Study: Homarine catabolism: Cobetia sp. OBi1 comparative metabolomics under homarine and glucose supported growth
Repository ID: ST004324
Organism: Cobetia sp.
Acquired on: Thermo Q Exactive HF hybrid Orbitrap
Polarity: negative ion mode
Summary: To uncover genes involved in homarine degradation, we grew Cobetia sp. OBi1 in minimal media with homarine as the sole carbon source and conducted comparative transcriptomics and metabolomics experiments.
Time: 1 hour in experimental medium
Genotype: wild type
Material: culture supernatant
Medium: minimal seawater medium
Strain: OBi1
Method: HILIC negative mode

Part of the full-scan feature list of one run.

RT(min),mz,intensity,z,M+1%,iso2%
11.98,131.035,5.4e5,-,-,-
12.02,121.043,8.2e6,1,4,1
12.02,80.964,1.3e6,-,-,-
12.03,61.987,3.8e6,-,-,-
12.03,171.015,1.8e6,-,-,-
12.03,117.018,8.7e5,-,-,-
12.03,96.976,6.4e5,-,-,-
12.08,90.970,6.1e5,-,-,-
12.16,106.040,6.6e6,-,-,-
12.16,107.035,2.2e6,-,-,-
12.16,132.056,1.2e6,-,-,-
12.16,148.051,5.3e5,-,-,-
12.16,120.056,5.3e5,-,-,-
12.17,145.051,1.0e6,1,9,-
12.17,92.024,6.4e5,-,-,-
12.27,136.051,5.7e5,-,-,-
12.28,61.987,3.2e6,-,-,-
12.36,61.987,3.2e6,-,-,-
12.39,353.150,5.8e6,-,-,-
12.39,352.146,8.3e5,-,-,-
12.41,83.024,1.9e6,-,-,-
12.41,109.040,1.6e6,-,-,-
12.41,91.029,9.4e5,1,9,-
12.41,65.013,7.7e5,-,-,-
12.41,68.013,6.3e5,-,-,-
12.42,103.003,7.8e5,-,-,-
12.45,131.035,7.5e5,-,-,-
12.47,61.987,3.0e6,-,-,-
12.50,83.024,1.3e6,-,-,-
12.53,165.019,1.3e6,1,9,-
12.55,132.056,1.2e6,-,-,-
12.58,61.987,2.7e6,-,-,-
12.61,83.024,1.2e6,-,-,-
12.64,133.013,7.1e5,-,-,-
12.66,90.970,6.6e5,-,-,-
12.77,200.986,5.8e5,-,-,-
12.87,61.987,2.9e6,-,-,-
12.87,80.964,1.4e6,-,-,-
12.88,94.992,7.0e5,-,-,-
12.90,107.036,7.0e5,1,10,-
12.92,90.970,6.6e5,-,-,-
12.99,61.987,2.8e6,-,-,-
13.21,94.992,8.8e5,-,-,-
13.25,61.987,2.8e6,-,-,-
13.25,374.952,6.3e5,-,-,-
13.26,83.024,1.6e6,-,-,-
13.28,200.986,2.7e7,1,8,4
13.28,99.988,4.8e6,-,-,-
13.28,155.988,1.4e6,-,-,-
13.44,106.040,5.9e6,1,5,2
13.44,107.035,1.9e6,1,5,-
13.44,109.040,1.7e6,-,-,-
13.44,83.024,1.6e6,-,-,-
13.44,132.056,1.2e6,-,-,-
13.44,91.029,9.0e5,-,-,-
13.44,92.024,6.2e5,-,-,-
13.44,120.056,5.9e5,-,-,-
13.44,136.051,5.7e5,-,-,-
13.44,68.013,5.3e5,-,-,-
13.48,61.987,2.4e6,-,-,-
13.58,65.013,6.3e5,-,-,-
13.60,83.024,1.3e6,-,-,-
13.66,61.987,3.4e6,-,-,-
13.69,216.981,6.3e5,1,11,-
13.77,94.992,1.2e6,-,-,-
13.83,88.987,2.2e6,-,-,-
13.85,107.035,2.6e6,-,-,-
13.85,83.024,1.8e6,-,-,-
13.85,145.051,1.3e6,-,-,-
13.85,131.035,7.8e5,-,-,-
13.85,163.062,7.5e5,-,-,-
13.85,171.067,6.0e5,-,-,-
13.85,130.040,6.0e5,-,-,-
13.85,134.035,5.7e5,-,-,-
13.85,157.051,5.4e5,-,-,-
13.85,122.035,5.3e5,-,-,-
13.85,159.067,5.3e5,-,-,-
13.90,61.987,2.3e6,-,-,-
13.90,230.997,6.0e5,-,-,-
13.91,138.970,4.0e6,1,3,5
13.96,216.909,6.9e5,-,-,-
14.04,96.959,9.4e7,1,0,5
14.04,194.927,1.8e7,1,0,9
14.04,118.941,6.3e5,-,-,-
14.05,61.995,1.1e7,-,-,-
14.05,62.996,8.5e6,-,-,-
14.07,61.987,2.2e6,-,-,-
14.07,97.958,6.9e5,-,-,-
14.27,61.987,2.4e6,-,-,-
14.38,106.040,7.2e6,-,-,-
14.38,109.040,2.1e6,-,-,-
14.38,83.024,2.1e6,-,-,-
14.38,145.051,1.0e6,-,-,-
14.38,65.013,7.8e5,-,-,-
14.38,136.051,7.7e5,-,-,-
14.38,92.024,7.5e5,-,-,-
14.38,148.051,6.3e5,-,-,-
14.38,122.035,5.5e5,-,-,-
14.38,163.062,5.5e5,-,-,-
14.46,107.035,1.9e6,1,6,-
14.46,120.056,5.3e5,-,-,-
14.49,61.987,2.3e6,-,-,-
14.49,90.970,7.3e5,-,-,-
14.86,106.040,6.5e6,-,-,-
14.86,90.970,7.6e5,-,-,-
14.88,61.987,2.3e6,-,-,-
14.88,80.964,1.3e6,-,-,-
14.95,90.970,9.2e5,-,-,-
14.98,61.987,2.5e6,-,-,-
15.19,106.040,6.9e6,-,-,-
15.19,107.035,2.2e6,-,-,-
15.19,109.040,1.9e6,1,6,-
15.19,91.029,1.3e6,-,-,-
15.19,145.051,1.1e6,-,-,-
15.19,136.051,8.3e5,-,-,-
15.19,92.024,8.0e5,-,-,-
15.19,90.970,7.9e5,-,-,-
15.19,148.051,6.8e5,-,-,-
15.19,122.035,6.6e5,-,-,-
15.19,163.062,6.5e5,-,-,-
15.19,131.035,6.2e5,-,-,-
15.19,120.056,5.7e5,-,-,-
15.21,83.024,2.3e6,-,-,-
15.21,132.056,1.3e6,-,-,-
15.21,65.013,9.1e5,-,-,-
15.21,68.013,8.0e5,-,-,-
15.21,82.029,6.0e5,-,-,-
15.21,82.040,5.3e5,-,-,-
15.27,90.970,7.5e5,-,-,-
15.35,90.970,8.2e5,-,-,-
15.47,61.987,2.1e6,-,-,-
15.49,90.970,7.8e5,-,-,-
15.52,83.024,1.6e6,-,-,-
15.55,90.970,8.7e5,-,-,-
15.60,80.964,1.1e6,-,-,-
15.66,90.970,8.9e5,-,-,-
15.70,61.987,2.2e6,-,-,-
15.81,90.970,9.0e5,-,-,-
15.92,83.024,2.1e6,1,3,-
15.92,68.013,7.7e5,-,-,-
15.92,65.013,7.2e5,-,-,-
15.92,92.024,6.5e5,-,-,-
15.92,163.062,5.9e5,-,-,-
15.92,120.056,5.6e5,-,-,-
15.92,134.035,5.2e5,-,-,-
15.92,105.045,5.2e5,-,-,-
15.93,61.987,2.0e6,-,-,-
15.93,80.964,9.8e5,-,-,-
15.93,145.051,9.7e5,-,-,-
15.93,131.035,5.4e5,-,-,-
15.96,90.970,8.8e5,-,-,-
15.98,136.051,5.9e5,-,-,-
16.01,116.928,6.4e5,-,-,-
16.09,131.035,5.7e5,-,-,-
16.12,209.009,8.9e5,1,14,-
16.22,90.970,8.3e5,-,-,-
16.32,80.964,1.5e6,-,-,-
16.37,61.987,2.2e6,-,-,-
16.37,214.080,5.2e5,-,-,-
16.42,65.013,7.6e5,-,-,-
16.43,61.987,2.3e6,-,-,-
16.51,61.987,2.3e6,-,-,-
16.51,90.970,9.3e5,-,-,-
16.54,66.009,5.5e5,-,-,-
16.57,90.970,9.5e5,-,-,-
16.67,74.993,5.7e5,-,-,-
16.71,61.987,2.4e6,-,-,-
16.82,61.987,2.4e6,-,-,-
16.86,90.970,9.9e5,-,-,-
17.01,135.944,2.3e6,-,-,-
17.01,61.987,2.1e6,-,-,-
17.12,80.964,1.1e6,-,-,-
17.14,137.940,8.8e5,1,7,-
17.18,61.987,2.3e6,-,-,-
17.23,107.035,2.2e6,-,-,-
17.23,132.056,1.4e6,-,-,-
17.23,91.029,1.2e6,-,-,-
17.23,145.051,8.7e5,-,-,-
17.23,148.051,7.5e5,-,-,-
17.23,136.051,7.2e5,-,-,-
17.23,122.035,5.9e5,-,-,-
17.23,131.036,5.5e5,-,-,-
17.25,65.013,1.2e6,-,-,-
17.25,68.013,9.8e5,-,-,-
17.25,66.009,6.4e5,-,-,-
17.26,90.970,1.1e6,-,-,-
17.39,61.987,2.3e6,-,-,-
17.50,61.987,2.1e6,-,-,-
17.59,90.970,1.1e6,-,-,-
17.62,61.987,2.2e6,-,-,-
17.62,91.029,1.2e6,-,-,-
17.62,122.035,6.6e5,-,-,-
17.68,61.987,2.1e6,-,-,-
17.90,61.987,2.0e6,-,-,-
17.92,122.035,5.6e5,-,-,-
17.98,106.040,7.6e6,-,-,-
17.98,107.035,2.8e6,-,-,-
17.98,132.056,1.4e6,1,10,-
17.98,91.029,1.3e6,-,-,-
17.98,80.964,1.3e6,-,-,-
17.98,136.051,8.3e5,-,-,-
17.98,120.056,7.4e5,-,-,-
17.98,130.040,6.2e5,-,-,-
18.00,61.987,2.2e6,-,-,-
18.08,61.987,2.2e6,-,-,-
18.20,137.940,7.3e5,-,-,-
18.26,90.970,1.1e6,-,-,-
18.33,61.987,2.2e6,-,-,-
18.33,66.009,6.3e5,-,-,-
18.37,61.987,2.3e6,-,-,-
18.42,109.040,2.4e6,-,-,-
18.42,68.013,8.8e5,-,-,-
18.42,82.029,6.5e5,-,-,-
18.42,66.009,6.3e5,-,-,-
18.48,61.987,2.3e6,-,-,-
18.55,90.970,1.1e6,-,-,-
18.59,61.987,2.1e6,-,-,-
18.65,80.964,9.3e5,-,-,-
18.73,80.964,9.2e5,-,-,-
18.75,61.987,2.1e6,-,-,-
18.76,109.040,2.1e6,-,-,-
18.76,90.970,9.8e5,-,-,-
18.78,107.035,2.8e6,1,4,-
18.78,145.051,1.2e6,-,-,-
18.78,148.051,9.0e5,-,-,-
18.78,131.035,8.4e5,-,-,-
18.78,105.045,7.6e5,-,-,-
18.78,130.040,7.0e5,-,-,-
18.78,118.040,6.9e5,-,-,-
18.78,121.051,6.6e5,-,-,-
18.78,134.035,6.6e5,-,-,-
18.78,157.051,5.7e5,1,10,-
18.78,171.067,5.5e5,-,-,-
18.87,80.964,1.0e6,-,-,-
18.89,66.009,6.7e5,-,-,-
18.90,90.970,1.0e6,-,-,-
18.94,107.035,2.8e6,-,-,-
18.94,83.024,2.4e6,-,-,-
18.94,61.987,2.1e6,-,-,-
18.94,132.056,1.4e6,-,-,-
18.94,145.051,1.1e6,-,-,-
18.94,148.051,9.0e5,1,8,-
18.94,136.051,8.8e5,-,-,-
18.94,122.035,7.0e5,-,-,-
18.94,131.035,7.0e5,-,-,-
18.94,150.066,5.3e5,-,-,-
19.00,90.970,1.1e6,-,-,-
19.01,61.987,2.1e6,-,-,-
19.15,61.987,2.1e6,-,-,-
19.19,83.024,2.5e6,1,3,-
19.19,66.009,6.4e5,-,-,-
19.25,90.970,1.1e6,-,-,-
19.28,61.987,2.3e6,-,-,-
19.28,74.993,7.0e5,-,-,-
19.31,80.964,1.2e6,-,-,-
19.40,123.055,5.7e5,-,-,-
19.42,61.987,2.2e6,-,-,-
19.42,122.035,8.5e5,-,-,-
19.44,83.024,2.9e6,-,-,-
19.44,82.029,9.6e5,-,-,-
19.44,82.040,6.9e5,-,-,-
19.47,61.987,2.1e6,-,-,-
19.65,61.987,2.1e6,-,-,-
19.67,90.970,1.2e6,-,-,-
19.84,105.045,7.0e5,-,-,-
19.89,61.987,1.9e6,-,-,-
19.97,61.987,1.9e6,-,-,-
20.01,80.964,1.1e6,-,-,-
20.03,90.970,1.2e6,-,-,-
20.03,90.009,5.2e5,-,-,-
20.04,106.040,9.2e6,-,-,-
20.04,107.035,3.4e6,-,-,-
20.04,109.040,2.8e6,-,-,-
20.04,83.024,2.4e6,-,-,-
20.04,132.056,1.6e6,1,9,-
20.04,91.029,1.5e6,-,-,-
20.04,145.051,1.3e6,1,9,-
20.04,136.051,1.1e6,1,7,-
20.04,148.051,1.0e6,1,8,-
20.04,68.013,1.0e6,-,-,-
20.04,92.024,9.0e5,-,-,-
20.04,131.035,8.5e5,-,-,-
20.04,120.056,8.2e5,-,-,-
20.04,163.062,8.1e5,-,-,-
20.04,122.035,8.1e5,-,-,-
20.04,134.035,7.8e5,-,-,-
20.04,118.040,6.7e5,-,-,-
20.04,130.040,6.5e5,-,-,-
20.04,121.051,6.3e5,-,-,-
20.04,107.024,6.2e5,-,-,-
20.04,81.045,5.9e5,-,-,-
20.04,133.051,5.8e5,-,-,-
20.04,159.067,5.8e5,1,10,-
20.04,95.024,5.7e5,-,-,-
20.04,150.067,5.7e5,-,-,-
20.04,157.051,5.5e5,-,-,-
20.08,61.987,2.0e6,-,-,-
20.15,66.009,6.0e5,-,-,-
20.17,90.970,1.2e6,-,-,-
20.19,61.987,1.9e6,-,-,-
20.25,61.987,2.0e6,-,-,-
20.31,90.970,1.2e6,-,-,-
20.32,135.944,8.5e5,-,-,-
20.36,61.987,2.0e6,-,-,-
20.40,107.035,3.0e6,-,-,-
20.40,83.024,2.3e6,-,-,-
20.40,131.035,7.7e5,-,-,-
20.42,107.024,6.2e5,-,-,-
20.46,83.024,2.7e6,-,-,-
20.50,61.987,2.0e6,-,-,-
20.51,90.970,1.2e6,-,-,-
20.57,90.970,1.2e6,-,-,-
20.57,135.944,8.0e5,-,-,-
20.65,61.987,1.9e6,-,-,-
20.70,83.024,1.7e6,-,-,-
20.78,148.051,1.0e6,-,-,-
20.78,131.035,1.0e6,-,-,-
20.78,120.056,9.7e5,-,-,-
20.78,122.035,9.6e5,-,-,-
20.78,163.062,9.1e5,-,-,-
20.78,134.035,8.9e5,-,-,-
20.78,105.045,8.3e5,-,-,-
20.78,118.040,8.2e5,-,-,-
20.78,130.040,7.4e5,-,-,-
20.78,171.067,6.7e5,-,-,-
20.78,133.051,6.3e5,-,-,-
20.78,90.009,5.7e5,-,-,-
20.79,106.040,8.0e6,-,-,-
20.79,107.035,3.0e6,1,5,-
20.79,132.056,1.8e6,-,-,-
20.79,91.029,1.4e6,-,-,-
20.79,145.051,1.2e6,-,-,-
20.79,135.944,6.9e5,-,-,-
20.79,157.051,5.6e5,-,-,-
20.82,107.024,5.7e5,-,-,-
20.90,61.987,2.1e6,-,-,-
20.95,135.944,6.7e5,-,-,-
21.01,83.024,2.4e6,-,-,-
21.01,65.013,1.5e6,-,-,-
21.01,66.009,7.7e5,-,-,-
21.02,80.964,1.1e6,-,-,-
21.09,105.045,5.5e5,-,-,-
21.15,98.024,5.5e5,-,-,-
21.32,145.051,9.9e5,-,-,-
21.32,105.045,5.7e5,-,-,-
21.35,90.970,1.4e6,-,-,-
21.37,74.993,7.2e5,-,-,-
21.50,83.024,2.9e6,-,-,-
21.50,136.051,1.0e6,-,-,-
21.50,68.013,1.0e6,-,-,-
21.50,92.024,7.9e5,-,-,-
21.50,66.009,5.7e5,-,-,-
21.50,95.024,5.6e5,-,-,-
21.50,86.024,5.5e5,-,-,-
21.52,61.987,1.7e6,-,-,-
21.64,61.987,1.9e6,-,-,-
21.64,132.056,1.3e6,-,-,-
21.89,61.987,1.8e6,-,-,-
21.92,80.964,1.0e6,-,-,-
